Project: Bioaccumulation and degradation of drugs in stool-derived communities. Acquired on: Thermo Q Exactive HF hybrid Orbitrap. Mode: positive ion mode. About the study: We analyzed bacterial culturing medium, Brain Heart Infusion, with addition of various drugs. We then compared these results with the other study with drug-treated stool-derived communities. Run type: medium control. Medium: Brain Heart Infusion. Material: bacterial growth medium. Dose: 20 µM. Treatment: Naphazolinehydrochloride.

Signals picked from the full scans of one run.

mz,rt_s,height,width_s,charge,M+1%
136.043,69,6.0e5,7,-,-
303.148,69,3.7e5,8,-,-
371.229,69,3.6e5,11,-,-
134.060,69,3.4e5,7,-,-
307.049,69,1.0e6,6,-,-
129.066,69,9.4e5,7,-,-
423.199,69,7.1e5,6,-,-
84.045,69,6.8e5,7,-,-
212.093,69,5.1e5,6,-,-
235.088,69,3.4e5,7,-,-
72.045,69,5.0e5,7,-,-
190.098,69,4.1e5,9,-,-
477.118,70,6.6e5,4,1,38
100.040,70,1.6e6,6,-,-
250.116,70,9.4e5,10,-,-
283.051,70,9.3e5,7,-,-
233.113,70,9.2e5,17,-,-
128.107,70,9.1e5,12,-,-
213.087,70,6.5e5,6,-,-
117.066,70,3.9e5,8,-,-
281.186,70,3.8e5,7,-,-
445.181,70,3.5e5,6,-,-
290.153,71,4.6e6,8,1,14
298.116,71,4.1e6,11,1,16
267.077,71,3.8e6,8,1,11
215.118,71,1.8e6,10,-,-
260.106,71,1.5e6,9,-,-
312.028,71,1.0e6,6,-,-
156.113,71,9.7e5,10,-,-
314.090,71,8.8e5,11,1,18
251.176,71,6.9e5,16,-,-
61.273,71,6.4e5,9,-,-
61.274,71,4.1e5,8,-,-
328.916,71,4.1e5,13,-,-
293.113,71,2.4e6,6,1,19
509.212,71,4.9e5,6,-,-
89.116,71,4.3e5,13,-,-
541.149,71,3.6e5,4,-,-
263.124,72,1.4e6,18,-,-
487.230,72,4.4e5,6,1,48
282.120,72,4.5e6,9,1,12
156.138,72,4.8e5,9,-,-
182.093,72,3.9e5,8,-,-
207.149,72,3.4e5,9,-,-
206.056,72,5.2e5,7,-,-
139.123,73,1.3e6,8,-,-
302.133,73,7.7e5,10,1,17
376.059,73,5.7e5,7,-,-
278.186,73,5.4e5,7,-,-
95.061,73,3.8e5,10,-,-
301.130,74,4.3e6,11,-,-
111.092,74,4.2e6,9,1,7
321.192,74,1.2e6,7,1,18
239.139,74,9.1e5,9,-,-
177.139,74,7.2e5,8,-,-
200.996,74,6.7e5,19,-,-
323.112,74,4.1e5,11,-,-
235.108,74,3.6e5,8,-,-
573.243,74,3.3e5,6,-,-
222.087,74,6.1e5,8,-,-
150.058,74,5.0e5,14,-,-
231.080,74,4.8e5,9,-,-
69.033,74,4.6e5,8,-,-
69.034,74,3.6e5,9,-,-
120.081,75,2.3e6,12,-,-
127.039,75,1.5e6,8,-,-
218.154,75,4.2e5,40,-,-
156.066,75,3.4e5,12,-,-
446.196,75,1.2e6,15,-,-
311.074,76,7.6e5,9,-,-
229.138,76,6.6e5,5,-,-
167.090,76,3.4e5,7,-,-
169.058,76,1.8e6,5,1,8
231.134,76,1.6e6,9,1,12
210.124,76,3.5e5,14,-,-
230.102,76,1.7e6,38,-,-
242.022,76,3.9e5,4,-,-
160.097,76,3.8e5,6,-,-
81.017,77,2.3e6,5,-,-
343.206,77,7.7e5,13,-,-
146.081,77,3.9e5,10,-,-
195.113,78,1.2e6,6,-,-
140.053,78,4.4e5,5,-,-
344.054,78,3.9e5,5,-,-
316.187,78,1.3e6,23,1,18
224.092,78,6.3e5,6,-,-
342.203,79,4.2e6,13,-,-
109.076,79,2.3e6,5,-,-
241.155,79,2.2e6,8,1,11
223.144,79,1.6e6,11,1,15
227.011,79,6.1e5,5,-,-
144.066,79,5.7e5,7,-,-
168.048,79,4.4e5,7,-,-
86.097,79,3.9e6,24,-,-
263.106,79,3.6e5,9,-,-
159.092,79,5.2e5,7,-,-
216.906,79,3.3e5,9,-,-
251.103,80,7.8e5,9,-,-
338.169,80,4.3e5,10,-,-
181.134,80,1.8e6,13,1,12
184.116,80,7.0e5,14,-,-
168.121,80,5.2e5,8,-,-
253.191,81,4.5e5,13,-,-
201.102,81,1.9e6,9,-,-
201.123,81,1.8e6,9,1,8
180.088,81,5.3e5,8,-,-
286.176,81,4.8e5,12,-,-
119.090,81,4.3e5,13,-,-
223.108,81,3.8e5,14,-,-
252.109,82,4.2e6,7,1,9
161.092,82,3.0e6,5,1,7
81.017,82,1.9e6,25,-,-
125.108,82,9.0e5,7,-,-
136.062,82,8.5e5,9,-,-
115.087,82,7.8e5,6,-,-
249.085,82,7.1e5,5,-,-
172.097,82,6.2e5,17,-,-
143.082,82,4.0e5,11,-,-
397.245,82,9.0e5,9,1,22
257.113,83,6.0e5,7,-,-
197.092,83,1.0e6,7,-,-
507.118,83,6.3e5,4,-,-
322.049,83,1.5e6,6,1,13
492.118,83,9.4e5,5,-,-
169.134,83,7.4e5,9,-,-
384.347,83,6.0e5,35,-,-
363.075,83,3.8e5,5,-,-
126.075,83,3.3e5,22,-,-
197.173,84,2.5e6,98,1,7
316.129,84,1.6e6,5,1,19
136.095,84,7.0e5,8,-,-
190.107,84,1.6e6,9,-,-
435.222,84,1.5e6,9,-,-
445.181,84,3.6e5,5,-,-
125.071,85,4.2e6,21,-,-
246.113,85,1.2e6,9,-,-
213.100,85,8.0e5,8,1,23
250.059,85,6.7e5,8,-,-
127.062,85,6.6e5,3,-,-
537.536,85,4.0e5,33,-,-
254.102,85,3.8e5,6,-,-
195.077,85,4.7e6,8,1,11
203.103,85,3.5e5,9,-,-
390.202,85,4.9e5,9,-,-
232.119,85,3.9e5,16,-,-
125.071,86,4.4e6,17,-,-
128.082,86,3.3e6,7,1,5
413.240,86,2.0e6,10,1,22
312.028,86,1.0e6,7,-,-
193.134,86,9.7e5,14,-,-
110.035,86,9.3e5,7,-,-
142.098,86,8.8e5,7,-,-
430.267,86,7.2e5,8,-,-
207.124,86,6.8e5,42,-,-
227.117,86,5.7e5,7,-,-
299.033,86,4.3e5,7,-,-
436.225,86,3.7e5,8,-,-
225.160,86,1.2e6,13,-,-
565.567,86,3.6e5,30,1,45
215.103,87,1.7e6,14,-,-
248.103,87,1.2e6,9,1,17
267.078,87,1.0e6,11,-,-
263.150,87,5.3e5,19,-,-
127.062,88,8.3e5,3,-,-
395.160,88,6.3e5,5,-,-
350.169,88,3.8e5,17,-,-
218.102,88,3.9e6,6,1,11
98.512,88,1.1e6,10,-,-
572.308,88,8.1e5,12,-,-
202.180,88,4.7e5,21,-,-
200.092,88,1.4e6,13,-,-
307.150,88,6.0e5,10,-,-
240.084,88,5.3e5,5,-,-
79.024,88,4.4e5,14,-,-
127.062,89,6.8e5,2,-,-
454.230,89,3.5e5,6,-,-
194.154,89,1.7e6,96,-,-
206.046,89,1.6e6,8,-,-
222.020,89,7.4e5,8,-,-
228.196,89,3.9e5,25,-,-
312.134,90,1.9e6,11,-,-
178.098,90,1.3e6,10,1,16
127.039,90,1.1e6,9,-,-
218.085,90,8.4e5,10,-,-
239.175,90,6.0e5,29,-,-
186.076,90,5.9e5,14,-,-
120.066,90,5.4e5,42,-,-
181.061,91,1.0e6,7,-,-
287.164,91,5.9e5,6,-,-
158.154,91,5.7e5,41,-,-
104.107,91,3.9e6,6,1,7
142.123,91,1.0e6,12,-,-
198.087,91,6.5e5,7,-,-
154.086,92,2.6e6,9,-,-
229.122,92,8.4e5,5,-,-
426.191,92,7.6e5,5,1,21
154.050,92,4.0e5,5,-,-
130.086,93,3.3e6,10,1,7
191.049,93,2.8e6,6,1,6
267.145,93,2.7e6,10,1,13
94.065,93,2.5e6,2,-,-
154.098,93,1.6e6,7,-,-
290.153,93,1.5e6,8,1,17
145.076,93,1.5e6,6,-,-
181.097,93,1.4e6,10,-,-
230.048,93,1.4e6,7,-,-
332.200,93,9.7e5,5,1,18
150.091,93,7.1e5,16,-,-
134.097,93,6.0e5,7,-,-
558.293,93,4.9e5,7,-,-
61.273,93,3.8e5,8,-,-
130.123,93,8.7e5,7,-,-
366.185,93,7.9e5,4,1,22
71.086,93,5.7e5,6,-,-
305.153,93,4.9e5,4,-,-
201.991,93,3.8e5,7,-,-
273.124,94,3.5e5,10,-,-
256.118,94,3.8e5,10,-,-
227.122,95,1.3e6,7,-,-
101.108,95,1.2e6,7,-,-
138.091,95,9.4e5,9,-,-
225.123,95,8.6e5,13,-,-
89.116,95,6.9e5,12,-,-
224.996,95,4.9e5,8,-,-
269.161,95,3.6e5,7,-,-
139.963,95,3.5e5,16,-,-
319.118,95,4.9e6,3,1,9
121.076,95,2.0e6,5,1,9
237.160,95,1.8e6,8,-,-
98.097,95,1.4e6,7,-,-
209.129,95,1.2e6,7,-,-
144.102,95,1.0e6,10,-,-
107.071,95,9.8e5,51,-,-
623.340,95,8.5e5,7,-,-
202.123,95,5.8e5,44,-,-
192.150,95,4.3e5,5,-,-
149.023,95,3.8e5,15,-,-
202.144,95,3.7e5,9,-,-
235.108,95,3.7e5,6,-,-
98.072,95,3.4e5,12,-,-
380.150,95,1.6e6,3,1,26
373.245,95,7.1e5,5,1,21
361.173,95,6.3e5,3,-,-
230.140,95,5.5e5,23,-,-
148.097,96,4.5e6,9,1,7
211.108,96,2.3e6,3,-,-
136.070,96,1.0e6,6,-,-
215.995,96,5.9e5,3,-,-
248.113,96,5.9e5,9,-,-
288.192,96,5.7e5,4,-,-
265.118,96,4.8e5,9,-,-
250.129,96,4.4e5,8,-,-
236.165,96,4.1e5,6,-,-
194.081,96,3.9e5,17,-,-
199.144,96,3.7e5,3,-,-
141.102,96,3.0e6,6,1,9
195.149,96,1.8e6,7,-,-
315.145,96,1.3e6,7,-,-
257.128,96,1.1e6,5,-,-
259.144,96,9.3e5,5,-,-
271.166,96,8.8e5,11,-,-
374.175,96,8.7e5,5,-,-
228.134,96,7.5e5,7,-,-
345.213,96,6.1e5,5,-,-
185.092,96,5.8e5,7,-,-
273.160,96,5.1e5,4,-,-
310.176,96,5.1e5,4,-,-
463.242,97,2.0e6,4,1,25
232.145,97,9.1e5,8,-,-
417.096,97,7.7e5,4,-,-
360.213,97,7.1e5,6,-,-
384.086,97,6.0e5,6,-,-
140.082,97,1.9e6,6,-,-
570.314,97,1.3e6,4,1,28
343.059,97,9.1e5,8,-,-
154.106,97,8.2e5,7,-,-
376.187,97,6.7e5,6,1,33
364.223,97,6.5e5,5,-,-
439.255,97,6.5e5,8,1,30
204.087,97,6.0e5,8,-,-
136.508,97,5.8e5,4,-,-
316.150,97,5.4e5,8,-,-
135.618,97,5.2e5,3,-,-
781.306,97,3.6e5,4,-,-
326.171,97,3.4e5,8,-,-
338.080,97,1.2e6,7,-,-
507.243,97,1.2e6,4,-,-
197.129,97,1.2e6,6,-,-
119.035,97,1.1e6,8,-,-
277.013,97,1.1e6,5,-,-
284.161,97,9.2e5,7,-,-
235.987,97,7.9e5,5,-,-
539.180,97,6.6e5,5,1,34
60.783,97,6.3e5,5,-,-
188.165,97,5.2e5,9,-,-
244.131,97,4.1e5,6,-,-
379.107,97,3.9e5,8,-,-
449.276,97,3.7e5,5,-,-
645.322,97,3.5e5,7,-,-
176.107,97,3.4e5,8,-,-
110.020,98,2.4e6,10,-,-
195.113,98,1.9e6,5,1,14
155.118,98,8.1e5,7,-,-
60.784,98,4.7e5,5,-,-
315.171,98,3.7e5,5,-,-
383.168,98,3.6e5,5,-,-
97.076,98,2.4e6,5,1,9
158.093,99,6.4e5,4,-,-
117.066,99,4.8e5,6,-,-
287.070,99,4.6e5,6,-,-
482.133,99,3.4e5,3,-,-
222.113,99,4.8e6,6,1,14
186.087,99,4.8e6,4,1,8
354.134,99,3.7e6,3,1,11
136.056,99,2.5e6,6,-,-
169.061,99,2.1e6,4,1,9
229.118,99,2.1e6,8,1,14
136.090,99,1.5e6,4,-,-
165.102,99,1.4e6,9,-,-
227.150,99,1.3e6,6,-,-
428.214,99,1.2e6,3,-,-
340.169,99,9.7e5,2,1,27
217.118,99,9.1e5,11,-,-
267.170,99,8.2e5,8,-,-
137.107,99,7.8e5,7,-,-
285.144,99,7.2e5,4,-,-
541.123,99,6.9e5,3,-,-
536.308,99,6.0e5,4,-,-
281.033,99,5.6e5,4,-,-
275.160,99,5.5e5,9,-,-
352.173,99,4.9e5,3,-,-
302.171,99,4.7e5,10,-,-
103.055,99,4.7e5,7,-,-
146.096,99,4.1e5,5,-,-
244.118,99,3.6e5,4,-,-
243.116,99,3.5e5,6,-,-
293.147,99,3.5e5,4,-,-
148.087,99,3.5e5,4,-,-
207.113,99,3.4e5,8,-,-
241.062,99,9.0e5,3,-,-
171.113,99,8.6e5,7,-,-
113.108,99,8.3e5,9,-,-
179.118,99,8.3e5,14,-,-
115.087,99,6.9e5,5,-,-
457.266,99,5.1e5,11,-,-
538.324,99,4.1e5,5,-,-
118.065,100,2.9e6,43,1,11
379.173,100,2.6e6,2,1,13
258.135,100,1.6e6,2,-,-
264.138,100,8.6e5,4,-,-
340.023,100,7.6e5,3,-,-
189.114,100,6.1e5,4,-,-
175.119,100,4.9e5,6,-,-
208.069,100,3.5e5,2,-,-
159.028,100,3.9e6,3,-,-
345.002,100,1.4e6,4,-,-
175.002,100,9.8e5,3,-,-
99.056,100,5.2e5,4,-,-
415.198,100,4.9e5,3,-,-
377.101,100,4.1e5,2,-,-
188.092,100,3.5e5,13,-,-
119.016,100,3.5e5,3,-,-
355.119,100,3.4e5,2,-,-
273.084,101,3.4e6,3,-,-
278.114,101,2.6e6,6,-,-
113.035,101,2.0e6,4,-,-
295.066,101,1.1e6,3,-,-
245.077,101,8.9e5,4,-,-
216.102,101,5.3e5,4,-,-
96.045,101,3.9e5,14,-,-
381.049,101,3.7e5,4,-,-
138.043,101,2.7e6,4,-,-
155.082,101,2.7e6,6,-,-
128.082,101,1.1e6,4,-,-
192.160,101,9.5e5,4,-,-
277.997,101,9.0e5,3,-,-
257.150,101,6.4e5,6,-,-
185.129,101,5.2e5,6,-,-
253.155,101,5.2e5,7,-,-
260.186,101,4.0e5,3,-,-
95.049,101,3.7e5,6,-,-
102.103,101,2.8e6,4,-,-
213.123,101,1.5e6,9,1,14
236.971,101,1.1e6,4,-,-
170.093,101,9.4e5,4,-,-
486.177,101,8.3e5,2,-,-
195.099,101,5.6e5,2,-,-
237.097,101,5.2e5,5,-,-
221.129,101,4.3e5,8,-,-
165.079,101,4.3e5,4,-,-
211.090,101,3.5e5,5,-,-
111.056,102,3.1e6,17,-,-
146.071,102,3.0e6,4,-,-
120.056,102,2.6e6,4,-,-
144.081,102,2.1e6,2,-,-
254.123,102,1.9e6,3,1,11
118.123,102,1.8e6,5,-,-
182.104,102,1.2e6,4,-,-
161.107,102,7.5e5,3,-,-
566.093,102,5.8e5,2,-,-
